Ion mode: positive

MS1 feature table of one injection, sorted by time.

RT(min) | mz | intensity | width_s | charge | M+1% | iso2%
15.71 | 117.966 | 1.2e1 | 8 | - | - | -
15.71 | 512.405 | 1.0e1 | 4 | - | - | -
15.72 | 568.581 | 5.8e1 | 12 | - | - | -
15.72 | 534.505 | 5.4e1 | 12 | - | - | -
15.72 | 678.679 | 5.0e1 | 5 | - | - | -
15.72 | 664.666 | 4.2e1 | 3 | - | - | -
15.72 | 494.466 | 3.3e1 | 5 | - | - | -
15.72 | 603.570 | 3.0e1 | 10 | - | - | -
15.72 | 682.636 | 2.0e1 | 5 | - | - | -
15.72 | 681.682 | 1.9e1 | 3 | - | - | -
15.72 | 667.702 | 1.2e1 | 3 | - | - | -
15.73 | 674.660 | 3.9e1 | 5 | - | - | -
15.73 | 525.526 | 3.8e1 | 9 | - | - | -
15.73 | 586.536 | 3.5e1 | 5 | - | - | -
15.74 | 508.488 | 4.2e1 | 7 | - | - | -
15.74 | 623.641 | 3.4e1 | 6 | - | - | -
15.74 | 595.592 | 3.1e1 | 4 | - | - | -
15.74 | 597.620 | 2.9e1 | 5 | - | - | -
15.74 | 101.010 | 2.6e1 | 13 | - | - | -
15.74 | 663.474 | 2.3e1 | 3 | - | - | -
15.74 | 357.271 | 1.8e1 | 6 | - | - | -
15.74 | 655.602 | 1.8e1 | 4 | - | - | -
15.74 | 391.288 | 1.6e1 | 9 | - | - | -
15.74 | 516.474 | 1.3e1 | 4 | - | - | -
15.75 | 605.575 | 4.7e1 | 14 | - | - | -
15.75 | 581.588 | 4.5e1 | 9 | - | - | -
15.75 | 684.636 | 3.9e1 | 6 | - | - | -
15.75 | 537.525 | 3.2e1 | 4 | - | - | -
15.75 | 518.467 | 2.5e1 | 8 | - | - | -
15.75 | 527.527 | 1.9e1 | 4 | - | - | -
15.75 | 453.784 | 1.8e1 | 4 | - | - | -
15.75 | 602.562 | 5.0e1 | 4 | - | - | -
15.75 | 520.483 | 4.7e1 | 3 | - | - | -
15.75 | 549.524 | 4.1e1 | 7 | - | - | -
15.75 | 657.609 | 2.7e1 | 7 | - | - | -
15.75 | 689.680 | 2.7e1 | 6 | - | - | -
15.75 | 511.514 | 2.4e1 | 6 | - | - | -
15.75 | 928.241 | 2.0e1 | 8 | - | - | -
15.75 | 716.207 | 1.8e1 | 4 | - | - | -
15.76 | 646.624 | 5.1e1 | 7 | - | - | -
15.76 | 690.686 | 3.7e1 | 18 | - | - | -
15.76 | 223.994 | 3.1e1 | 5 | - | - | -
15.76 | 656.599 | 3.1e1 | 8 | - | - | -
15.76 | 245.881 | 3.0e1 | 9 | - | - | -
15.76 | 569.589 | 2.6e1 | 5 | - | - | -
15.76 | 519.452 | 1.8e1 | 6 | - | - | -
15.76 | 452.427 | 1.4e1 | 6 | - | - | -
15.76 | 486.497 | 1.4e1 | 5 | - | - | -
15.77 | 617.580 | 4.5e1 | 4 | - | - | -
15.77 | 678.689 | 3.8e1 | 4 | - | - | -
15.77 | 635.630 | 3.6e1 | 8 | - | - | -
15.77 | 686.656 | 3.2e1 | 4 | - | - | -
15.77 | 521.475 | 2.4e1 | 5 | - | - | -
15.77 | 341.278 | 1.4e1 | 5 | - | - | -
15.78 | 540.543 | 6.1e1 | 6 | - | - | -
15.78 | 630.593 | 5.8e1 | 10 | - | - | -
15.78 | 512.513 | 4.6e1 | 11 | - | - | -
15.78 | 676.666 | 4.5e1 | 8 | - | - | -
15.78 | 313.276 | 3.7e1 | 6 | - | - | -
15.78 | 587.539 | 3.1e1 | 4 | - | - | -
15.78 | 528.556 | 2.3e1 | 3 | - | - | -
15.78 | 637.394 | 2.2e1 | 7 | - | - | -
15.78 | 715.190 | 2.1e1 | 5 | - | - | -
15.78 | 497.487 | 2.0e1 | 6 | - | - | -
15.79 | 526.528 | 5.1e1 | 8 | - | - | -
15.79 | 611.625 | 3.3e1 | 5 | - | - | -
15.79 | 535.504 | 3.2e1 | 7 | - | - | -
15.79 | 698.641 | 2.2e1 | 3 | - | - | -
15.80 | 141.983 | 5.8e1 | 12 | - | - | -
15.80 | 560.519 | 5.5e1 | 15 | - | - | -
15.80 | 666.683 | 4.6e1 | 9 | - | - | -
15.80 | 397.218 | 4.5e1 | 4 | - | - | -
15.80 | 546.497 | 3.7e1 | 7 | - | - | -
15.80 | 670.629 | 3.6e1 | 4 | - | - | -
15.80 | 138.976 | 2.9e1 | 3 | - | - | -
15.80 | 712.678 | 2.4e1 | 6 | - | - | -
15.80 | 525.515 | 2.3e1 | 4 | - | - | -
15.80 | 691.683 | 2.2e1 | 4 | - | - | -
15.80 | 424.363 | 1.7e1 | 12 | - | - | -
15.80 | 684.627 | 2.4e1 | 4 | - | - | -
15.80 | 927.243 | 2.3e1 | 16 | - | - | -
15.80 | 671.614 | 2.1e1 | 5 | - | - | -
15.80 | 165.992 | 2.1e1 | 6 | - | - | -
15.81 | 541.549 | 3.0e1 | 9 | - | - | -
15.81 | 556.573 | 2.8e1 | 6 | - | - | -
15.81 | 584.595 | 2.7e1 | 4 | - | - | -
15.81 | 758.564 | 2.5e1 | 5 | - | - | -
15.81 | 429.411 | 2.3e1 | 6 | - | - | -
15.81 | 670.638 | 2.0e1 | 4 | - | - | -
15.81 | 715.202 | 1.9e1 | 6 | - | - | -
15.82 | 629.579 | 2.7e1 | 11 | - | - | -
15.83 | 664.669 | 5.0e1 | 3 | - | - | -
15.83 | 577.552 | 4.7e1 | 20 | - | - | -
15.83 | 635.620 | 3.7e1 | 6 | - | - | -
15.83 | 587.531 | 3.4e1 | 8 | - | - | -
15.83 | 692.704 | 3.3e1 | 3 | - | - | -
15.83 | 532.485 | 3.0e1 | 3 | - | - | -
15.83 | 643.585 | 2.9e1 | 6 | - | - | -
15.83 | 114.013 | 1.7e1 | 5 | - | - | -
15.83 | 124.088 | 9.1e0 | 5 | - | - | -
15.84 | 632.609 | 5.9e1 | 15 | - | - | -
15.84 | 624.634 | 5.4e1 | 5 | 1 | 45 | -
15.84 | 602.570 | 5.4e1 | 9 | - | - | -
15.84 | 589.543 | 4.1e1 | 10 | - | - | -
15.84 | 647.633 | 3.7e1 | 5 | - | - | -
15.84 | 659.624 | 3.3e1 | 6 | - | - | -
15.84 | 661.633 | 2.9e1 | 6 | - | - | -
15.84 | 677.678 | 2.7e1 | 4 | - | - | -
15.85 | 642.584 | 4.2e1 | 6 | - | - | -
15.85 | 688.674 | 4.1e1 | 17 | - | - | -
15.85 | 492.458 | 2.6e1 | 7 | - | - | -
15.85 | 570.601 | 2.4e1 | 4 | - | - | -
15.85 | 570.491 | 2.0e1 | 7 | - | - | -
15.85 | 495.330 | 1.5e1 | 5 | - | - | -
15.85 | 683.608 | 1.4e1 | 5 | - | - | -
15.86 | 650.665 | 5.2e1 | 4 | - | - | -
15.86 | 676.655 | 5.0e1 | 4 | - | - | -
15.86 | 182.963 | 3.8e1 | 22 | - | - | -
15.86 | 549.520 | 3.7e1 | 4 | - | - | -
15.86 | 495.469 | 1.2e1 | 5 | - | - | -
15.86 | 524.516 | 6.1e1 | 30 | - | - | -
15.86 | 591.571 | 5.1e1 | 10 | - | - | -
15.86 | 182.967 | 3.9e1 | 7 | - | - | -
15.86 | 597.623 | 3.1e1 | 5 | - | - | -
15.86 | 573.520 | 2.4e1 | 6 | - | - | -
15.86 | 513.524 | 2.2e1 | 4 | - | - | -
15.86 | 698.676 | 1.9e1 | 2 | - | - | -
15.87 | 593.576 | 5.2e1 | 6 | - | - | -
15.87 | 563.535 | 4.5e1 | 13 | - | - | -
15.87 | 142.990 | 2.5e1 | 6 | - | - | -
15.87 | 103.956 | 1.9e1 | 4 | - | - | -
15.87 | 136.022 | 1.8e1 | 9 | - | - | -
15.88 | 635.632 | 4.6e1 | 6 | - | - | -
15.88 | 661.643 | 3.3e1 | 3 | - | - | -
15.88 | 718.734 | 2.3e1 | 6 | - | - | -
15.88 | 639.662 | 2.3e1 | 4 | - | - | -
15.88 | 528.543 | 2.0e1 | 4 | - | - | -
15.88 | 928.258 | 1.9e1 | 4 | - | - | -
15.88 | 100.962 | 1.3e1 | 10 | - | - | -
15.89 | 540.555 | 5.7e1 | 6 | - | - | -
15.89 | 579.562 | 5.0e1 | 7 | - | - | -
15.89 | 647.623 | 4.7e1 | 7 | - | - | -
15.89 | 339.350 | 3.0e1 | 5 | - | - | -
15.89 | 598.624 | 2.4e1 | 4 | - | - | -
15.89 | 102.130 | 2.2e1 | 12 | - | - | -
15.90 | 522.503 | 5.1e1 | 14 | - | - | -
15.90 | 642.592 | 3.8e1 | 7 | - | - | -
15.90 | 663.659 | 3.7e1 | 7 | - | - | -
15.90 | 677.665 | 3.3e1 | 3 | - | - | -
15.90 | 611.630 | 3.1e1 | 4 | - | - | -
15.90 | 223.986 | 3.0e1 | 4 | - | - | -
15.90 | 506.477 | 3.0e1 | 10 | - | - | -
15.90 | 182.192 | 2.8e1 | 11 | - | - | -
15.90 | 732.717 | 2.0e1 | 3 | - | - | -
15.90 | 529.550 | 1.6e1 | 3 | - | - | -
15.90 | 394.352 | 1.5e1 | 4 | - | - | -
15.91 | 560.513 | 4.9e1 | 13 | - | - | -
15.91 | 686.655 | 3.5e1 | 7 | - | - | -
15.91 | 145.961 | 2.5e1 | 4 | - | - | -
15.91 | 380.342 | 2.2e1 | 3 | - | - | -
15.91 | 105.957 | 1.3e1 | 6 | - | - | -
15.91 | 536.512 | 5.3e1 | 2 | - | - | -
15.91 | 621.616 | 4.3e1 | 3 | - | - | -
15.91 | 637.632 | 3.8e1 | 4 | - | - | -
15.91 | 561.528 | 2.7e1 | 5 | - | - | -
15.91 | 758.579 | 2.6e1 | 6 | - | - | -
15.91 | 407.342 | 2.4e1 | 6 | - | - | -
15.91 | 559.508 | 1.9e1 | 4 | - | - | -
15.92 | 678.689 | 5.1e1 | 7 | - | - | -
15.92 | 577.543 | 5.0e1 | 17 | - | - | -
15.92 | 555.563 | 3.5e1 | 13 | - | - | -
15.92 | 716.692 | 2.1e1 | 5 | - | - | -
15.92 | 492.451 | 1.5e1 | 3 | - | - | -
15.92 | 619.445 | 1.4e1 | 4 | - | - | -
15.93 | 618.593 | 6.3e1 | 6 | - | - | -
15.93 | 567.557 | 5.2e1 | 4 | - | - | -
15.93 | 413.267 | 2.4e1 | 4 | - | - | -
15.93 | 473.360 | 1.8e1 | 5 | - | - | -
15.93 | 443.337 | 1.6e1 | 6 | - | - | -
15.93 | 612.670 | 1.4e1 | 6 | - | - | -
15.93 | 707.709 | 1.4e1 | 6 | - | - | -
15.93 | 738.741 | 1.4e1 | 4 | - | - | -
15.94 | 512.516 | 4.8e1 | 2 | - | - | -
15.94 | 565.552 | 4.7e1 | 4 | - | - | -
15.94 | 526.535 | 4.5e1 | 6 | - | - | -
15.94 | 607.597 | 4.4e1 | 10 | - | - | -
15.94 | 704.694 | 3.9e1 | 9 | - | - | -
15.94 | 682.692 | 2.0e1 | 5 | - | - | -
15.94 | 466.437 | 1.7e1 | 6 | - | - | -
15.94 | 377.313 | 1.1e1 | 5 | - | - | -
15.95 | 621.608 | 5.7e1 | 6 | - | - | -
15.95 | 630.587 | 5.6e1 | 3 | - | - | -
15.95 | 510.505 | 4.8e1 | 11 | - | - | -
15.95 | 496.478 | 4.3e1 | 4 | - | - | -
15.95 | 553.548 | 4.2e1 | 5 | - | - | -
15.95 | 668.624 | 3.1e1 | 4 | - | - | -
15.95 | 507.271 | 2.9e1 | 4 | - | - | -
15.95 | 273.165 | 1.4e1 | 3 | - | - | -
15.95 | 737.635 | 1.2e1 | 5 | - | - | -
15.96 | 650.666 | 5.6e1 | 4 | - | - | -
15.96 | 567.569 | 5.5e1 | 7 | - | - | -
15.96 | 243.883 | 3.8e1 | 6 | - | - | -
15.96 | 687.656 | 3.4e1 | 3 | - | - | -
15.96 | 494.475 | 2.9e1 | 4 | - | - | -
15.96 | 615.561 | 2.3e1 | 4 | - | - | -
15.96 | 470.481 | 2.1e1 | 4 | - | - | -
15.97 | 536.524 | 6.4e1 | 9 | - | - | -
15.97 | 648.646 | 5.6e1 | 4 | - | - | -
15.97 | 540.548 | 5.6e1 | 5 | - | - | -
15.97 | 662.665 | 5.4e1 | 4 | - | - | -
15.97 | 672.646 | 4.5e1 | 9 | - | - | -
15.97 | 569.581 | 3.5e1 | 12 | - | - | -
15.97 | 532.484 | 2.8e1 | 4 | - | - | -
15.97 | 544.479 | 2.2e1 | 4 | - | - | -
15.97 | 440.374 | 2.1e1 | 5 | - | - | -
15.97 | 709.649 | 1.9e1 | 4 | - | - | -
15.97 | 513.523 | 1.7e1 | 4 | - | - | -
15.97 | 487.323 | 1.4e1 | 5 | - | - | -
15.97 | 250.179 | 1.3e1 | 4 | - | - | -
15.97 | 406.332 | 5.9e1 | 6 | - | - | -
15.97 | 586.534 | 4.1e1 | 18 | - | - | -
15.97 | 651.655 | 4.0e1 | 16 | - | - | -
15.97 | 546.500 | 3.6e1 | 5 | - | - | -
15.97 | 569.589 | 3.2e1 | 6 | - | - | -
15.97 | 335.279 | 1.5e1 | 5 | - | - | -
15.98 | 638.659 | 5.5e1 | 10 | - | - | -
15.98 | 678.676 | 4.4e1 | 5 | - | - | -
15.98 | 631.598 | 4.2e1 | 7 | - | - | -
15.98 | 706.703 | 2.7e1 | 6 | - | - | -
15.98 | 223.991 | 2.7e1 | 6 | - | - | -
15.98 | 445.322 | 2.1e1 | 5 | - | - | -
15.98 | 380.335 | 1.4e1 | 4 | - | - | -
15.99 | 574.534 | 4.5e1 | 2 | - | - | -
15.99 | 508.492 | 4.3e1 | 8 | - | - | -
15.99 | 656.599 | 3.4e1 | 7 | - | - | -
15.99 | 223.995 | 3.3e1 | 7 | - | - | -
15.99 | 561.515 | 3.3e1 | 5 | - | - | -
15.99 | 715.212 | 2.7e1 | 5 | - | - | -
15.99 | 734.740 | 2.1e1 | 5 | - | - | -
15.99 | 245.884 | 2.1e1 | 16 | - | - | -
15.99 | 100.958 | 1.3e1 | 5 | - | - | -
16.00 | 610.630 | 6.1e1 | 4 | - | - | -
16.00 | 660.633 | 5.7e1 | 4 | 1 | 65 | -
16.00 | 623.630 | 5.7e1 | 18 | - | - | -
16.00 | 565.559 | 5.3e1 | 4 | - | - | -
16.00 | 614.573 | 4.6e1 | 3 | - | - | -
16.00 | 692.689 | 4.1e1 | 9 | - | - | -
16.00 | 686.665 | 4.1e1 | 4 | - | - | -
16.00 | 628.587 | 3.3e1 | 5 | - | - | -
16.00 | 613.553 | 2.2e1 | 4 | - | - | -
16.00 | 470.473 | 2.0e1 | 4 | - | - | -
16.01 | 111.521 | 5.5e1 | 13 | - | - | -
16.01 | 572.515 | 3.7e1 | 6 | - | - | -
16.01 | 589.547 | 3.6e1 | 4 | - | - | -
16.01 | 528.547 | 2.9e1 | 15 | - | - | -
16.01 | 541.559 | 2.3e1 | 4 | - | - | -
16.01 | 102.130 | 1.7e1 | 5 | - | - | -
16.01 | 507.260 | 1.6e1 | 4 | - | - | -
16.01 | 716.199 | 1.3e1 | 4 | - | - | -
16.01 | 355.278 | 1.2e1 | 4 | - | - | -
16.01 | 114.017 | 1.1e1 | 16 | - | - | -
16.02 | 609.610 | 4.9e1 | 6 | - | - | -
16.02 | 243.889 | 4.6e1 | 7 | - | - | -
16.02 | 539.534 | 4.1e1 | 10 | - | - | -
16.02 | 506.468 | 2.6e1 | 3 | - | - | -
16.02 | 719.710 | 2.2e1 | 5 | - | - | -
16.02 | 500.507 | 1.9e1 | 7 | - | - | -
16.02 | 142.995 | 1.9e1 | 5 | - | - | -
16.02 | 250.183 | 1.6e1 | 7 | - | - | -
16.02 | 101.007 | 1.2e1 | 5 | - | - | -
16.02 | 579.561 | 5.8e1 | 8 | - | - | -
16.02 | 574.541 | 4.3e1 | 3 | - | - | -
16.02 | 575.531 | 3.7e1 | 6 | - | - | -
16.02 | 670.635 | 3.4e1 | 7 | - | - | -
16.02 | 682.680 | 2.4e1 | 4 | - | - | -
16.03 | 605.576 | 5.2e1 | 8 | - | - | -
16.03 | 663.651 | 3.5e1 | 5 | - | - | -
16.03 | 597.609 | 3.2e1 | 3 | - | - | -
16.03 | 535.505 | 3.0e1 | 7 | - | - | -
16.03 | 450.380 | 1.7e1 | 5 | - | - | -
16.03 | 733.743 | 1.4e1 | 7 | - | - | -
16.04 | 610.619 | 5.6e1 | 5 | - | - | -
16.04 | 549.515 | 4.7e1 | 7 | - | - | -
16.04 | 603.566 | 4.4e1 | 13 | - | - | -
16.04 | 520.486 | 3.7e1 | 14 | - | - | -
16.04 | 556.571 | 3.6e1 | 4 | - | - | -
16.04 | 498.503 | 3.6e1 | 20 | - | - | -
16.04 | 145.958 | 2.4e1 | 13 | - | - | -
16.04 | 228.199 | 1.0e1 | 5 | - | - | -
16.05 | 562.538 | 6.1e1 | 13 | - | - | -
16.05 | 607.602 | 5.9e1 | 3 | - | - | -
16.05 | 565.549 | 5.5e1 | 4 | - | - | -
16.05 | 658.618 | 4.6e1 | 6 | - | - | -
16.05 | 549.526 | 3.5e1 | 11 | - | - | -
16.05 | 691.688 | 2.5e1 | 12 | - | - | -
16.05 | 102.124 | 1.3e1 | 3 | - | - | -
16.06 | 184.987 | 5.8e1 | 7 | - | - | -
16.06 | 577.554 | 4.9e1 | 4 | - | - | -
16.06 | 647.626 | 4.3e1 | 4 | - | - | -
16.06 | 685.643 | 3.4e1 | 3 | - | - | -
16.06 | 525.515 | 3.1e1 | 10 | - | - | -
16.06 | 141.988 | 3.0e1 | 11 | - | - | -
16.06 | 357.266 | 2.7e1 | 11 | - | - | -
16.06 | 693.695 | 2.6e1 | 5 | - | - | -
16.06 | 112.089 | 1.2e1 | 5 | - | - | -
16.07 | 621.602 | 5.0e1 | 6 | - | - | -
16.07 | 700.665 | 4.1e1 | 10 | - | - | -
16.07 | 518.470 | 2.5e1 | 6 | - | - | -
16.07 | 101.011 | 1.2e1 | 3 | - | - | -
16.08 | 652.661 | 5.8e1 | 10 | - | - | -
16.08 | 637.653 | 4.9e1 | 5 | - | - | -
16.08 | 665.660 | 3.7e1 | 3 | - | - | -
16.08 | 551.541 | 3.6e1 | 10 | - | - | -
16.08 | 684.634 | 3.2e1 | 7 | - | - | -
16.08 | 716.693 | 3.1e1 | 7 | - | - | -
16.08 | 570.586 | 2.6e1 | 5 | - | - | -
16.08 | 335.275 | 1.7e1 | 8 | - | - | -
16.08 | 751.514 | 1.4e1 | 6 | - | - | -
16.08 | 526.434 | 1.2e1 | 6 | - | - | -
16.08 | 609.618 | 3.9e1 | 4 | - | - | -
16.08 | 182.194 | 3.4e1 | 4 | - | - | -
16.08 | 542.450 | 1.3e1 | 3 | - | - | -
16.09 | 662.651 | 6.2e1 | 17 | - | - | -
16.09 | 690.679 | 5.1e1 | 7 | - | - | -
16.09 | 510.497 | 4.8e1 | 5 | - | - | -
16.09 | 563.530 | 4.2e1 | 13 | - | - | -
16.09 | 720.717 | 2.8e1 | 3 | - | - | -
16.09 | 506.479 | 2.5e1 | 4 | - | - | -
16.09 | 380.334 | 2.3e1 | 11 | - | - | -
16.09 | 527.546 | 1.5e1 | 7 | - | - | -
16.10 | 610.629 | 6.2e1 | 7 | - | - | -
16.10 | 633.611 | 4.5e1 | 5 | - | - | -
16.10 | 642.593 | 4.3e1 | 3 | - | - | -
16.10 | 508.479 | 3.8e1 | 5 | - | - | -
16.10 | 659.598 | 3.0e1 | 4 | - | - | -
16.10 | 547.506 | 2.8e1 | 9 | - | - | -
16.10 | 697.637 | 1.6e1 | 5 | - | - | -
16.10 | 782.740 | 1.1e1 | 5 | - | - | -
16.11 | 581.578 | 6.3e1 | 11 | - | - | -
16.11 | 644.607 | 6.0e1 | 20 | - | - | -
16.11 | 605.588 | 4.8e1 | 5 | - | - | -
16.11 | 539.537 | 4.8e1 | 7 | - | - | -
16.11 | 614.571 | 4.6e1 | 4 | - | - | -
16.11 | 665.683 | 4.0e1 | 8 | - | - | -
16.11 | 546.498 | 3.3e1 | 3 | - | - | -
16.11 | 537.510 | 3.1e1 | 5 | - | - | -
16.11 | 715.198 | 2.4e1 | 11 | - | - | -
16.11 | 746.740 | 1.5e1 | 4 | - | - | -
16.12 | 595.595 | 5.5e1 | 5 | - | - | -
16.12 | 657.613 | 2.6e1 | 3 | - | - | -
16.12 | 685.459 | 9.6e0 | 5 | - | - | -
16.13 | 591.568 | 4.7e1 | 6 | - | - | -
16.13 | 512.518 | 4.6e1 | 9 | - | - | -
16.13 | 140.993 | 4.3e1 | 3 | - | - | -
16.13 | 558.508 | 2.9e1 | 7 | - | - | -
16.13 | 422.359 | 1.7e1 | 5 | - | - | -
16.13 | 149.026 | 1.6e1 | 5 | - | - | -
16.13 | 659.614 | 4.0e1 | 4 | - | - | -
16.13 | 583.607 | 3.6e1 | 3 | - | - | -
16.13 | 681.596 | 2.3e1 | 4 | - | - | -
16.13 | 696.629 | 1.5e1 | 3 | - | - | -
16.13 | 766.701 | 1.4e1 | 4 | - | - | -
16.14 | 637.633 | 6.2e1 | 18 | - | - | -
16.14 | 522.498 | 5.0e1 | 7 | - | - | -
16.14 | 146.986 | 3.5e1 | 7 | - | - | -
16.14 | 661.631 | 3.5e1 | 9 | - | - | -
16.14 | 673.633 | 3.3e1 | 7 | - | - | -
16.14 | 712.659 | 3.0e1 | 6 | - | - | -
16.14 | 136.023 | 2.0e1 | 4 | - | - | -
16.14 | 571.602 | 1.2e1 | 5 | - | - | -
16.14 | 751.704 | 1.1e1 | 6 | - | - | -
16.15 | 674.653 | 5.3e1 | 11 | - | - | -
16.15 | 553.547 | 4.5e1 | 13 | - | - | -
16.15 | 532.484 | 3.9e1 | 4 | - | - | -
16.15 | 702.685 | 3.7e1 | 5 | - | - | -
16.15 | 182.189 | 3.4e1 | 4 | - | - | -
16.15 | 556.587 | 2.7e1 | 3 | - | - | -
16.15 | 489.345 | 1.3e1 | 4 | - | - | -
16.16 | 588.550 | 5.8e1 | 28 | - | - | -
16.16 | 575.529 | 5.0e1 | 6 | - | - | -
16.16 | 631.598 | 4.1e1 | 5 | - | - | -
16.16 | 700.654 | 3.8e1 | 5 | - | - | -
16.16 | 456.457 | 1.1e1 | 6 | - | - | -
16.17 | 676.672 | 5.4e1 | 15 | - | - | -
16.17 | 686.633 | 4.9e1 | 4 | - | - | -
16.17 | 635.624 | 4.7e1 | 5 | - | - | -
16.17 | 508.487 | 3.3e1 | 5 | - | - | -
16.17 | 611.630 | 2.3e1 | 4 | - | - | -
16.17 | 724.668 | 2.1e1 | 4 | - | - | -
16.17 | 391.296 | 2.1e1 | 5 | - | - | -
16.17 | 514.534 | 1.8e1 | 8 | - | - | -
16.18 | 406.328 | 4.8e1 | 5 | - | - | -
16.18 | 706.700 | 4.3e1 | 5 | - | - | -
16.18 | 612.637 | 3.3e1 | 7 | - | - | -
16.18 | 528.557 | 2.4e1 | 4 | - | - | -
16.18 | 170.097 | 1.7e1 | 4 | - | - | -
16.19 | 605.575 | 5.9e1 | 10 | - | - | -
16.19 | 666.682 | 4.5e1 | 5 | - | - | -
16.19 | 639.674 | 2.8e1 | 4 | - | - | -
16.19 | 730.723 | 2.3e1 | 6 | - | - | -
